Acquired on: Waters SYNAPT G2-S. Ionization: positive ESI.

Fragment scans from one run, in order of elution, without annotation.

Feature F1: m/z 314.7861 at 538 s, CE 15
mz[176.8751] = 100
mz[178.8738] = 19
mz[301.1472] = 3

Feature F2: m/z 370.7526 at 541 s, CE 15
mz[176.8753] = 100
mz[178.8725] = 11

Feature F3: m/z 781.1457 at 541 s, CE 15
mz[176.8737] = 64
mz[178.8696] = 8
mz[180.8722] = 11
mz[456.6913] = 10
mz[497.7387] = 9
mz[497.9227] = 8
mz[510.4599] = 16
mz[551.8032] = 11
mz[558.6733] = 12
mz[594.6009] = 10
mz[604.1428] = 10
mz[726.8048] = 10
mz[728.5225] = 7
mz[781.1498] = 100

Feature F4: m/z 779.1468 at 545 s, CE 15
mz[119.0717] = 15
mz[176.8750] = 38
mz[178.8737] = 11
mz[178.8777] = 4
mz[454.7037] = 4
mz[494.8999] = 4
mz[592.6025] = 9
mz[594.5984] = 4
mz[602.1532] = 4
mz[648.2264] = 4
mz[671.2199] = 4
mz[724.9012] = 4
mz[762.4650] = 4
mz[779.1469] = 100

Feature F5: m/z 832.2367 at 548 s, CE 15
mz[147.0649] = 22
mz[207.0315] = 19
mz[221.0819] = 18
mz[221.0863] = 40
mz[222.0846] = 17
mz[267.0002] = 38
mz[281.0510] = 80
mz[282.0516] = 19
mz[341.0184] = 17
mz[342.0179] = 15
mz[355.0683] = 100
mz[356.0685] = 47
mz[357.0679] = 14
mz[832.2355] = 18

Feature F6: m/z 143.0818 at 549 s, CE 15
mz[101.0744] = 68
mz[107.5598] = 31
mz[107.6455] = 47
mz[110.4621] = 39
mz[112.7741] = 35
mz[114.3849] = 37
mz[131.9718] = 47
mz[143.0811] = 100

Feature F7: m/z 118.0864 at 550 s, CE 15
mz[118.0865] = 100

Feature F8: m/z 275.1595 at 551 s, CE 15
mz[114.0566] = 23
mz[137.0611] = 13
mz[144.1021] = 25
mz[145.1038] = 11
mz[157.0489] = 36
mz[160.0899] = 14
mz[165.0415] = 15
mz[174.1887] = 10
mz[183.0414] = 10
mz[199.1201] = 10
mz[201.0478] = 18
mz[202.1218] = 12
mz[216.1240] = 10
mz[275.1566] = 100

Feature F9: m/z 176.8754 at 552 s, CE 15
mz[105.1374] = 69
mz[109.1382] = 54
mz[112.0132] = 95
mz[114.1531] = 74
mz[121.0402] = 99
mz[125.1648] = 61
mz[133.0900] = 100
mz[135.0118] = 54
mz[144.9482] = 84
mz[160.0810] = 58
mz[161.0537] = 76
mz[166.1524] = 52
mz[169.0213] = 58
mz[170.0942] = 82

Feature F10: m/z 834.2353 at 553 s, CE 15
mz[147.0636] = 16
mz[207.0300] = 16
mz[221.0837] = 67
mz[222.0851] = 27
mz[267.0003] = 32
mz[281.0450] = 14
mz[281.0532] = 40
mz[282.0520] = 22
mz[283.0505] = 19
mz[341.0126] = 16
mz[355.0678] = 100
mz[356.0688] = 61
mz[357.0667] = 45
mz[834.2416] = 35

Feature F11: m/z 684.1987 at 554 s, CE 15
mz[147.0660] = 35
mz[207.0314] = 31
mz[221.0833] = 56
mz[266.9970] = 24
mz[269.0044] = 15
mz[281.0486] = 14
mz[281.0548] = 24
mz[341.0171] = 100
mz[342.0124] = 19
mz[342.0203] = 21
mz[355.0677] = 54
mz[356.0710] = 20
mz[429.0857] = 70
mz[430.0874] = 31

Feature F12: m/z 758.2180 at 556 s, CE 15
mz[147.0648] = 18
mz[207.0317] = 23
mz[221.0854] = 30
mz[266.9978] = 16
mz[281.0507] = 100
mz[282.0500] = 30
mz[283.0488] = 12
mz[326.9651] = 16
mz[341.0169] = 39
mz[342.0227] = 10
mz[355.0671] = 16
mz[415.0348] = 23
mz[429.0883] = 15
mz[758.2232] = 12
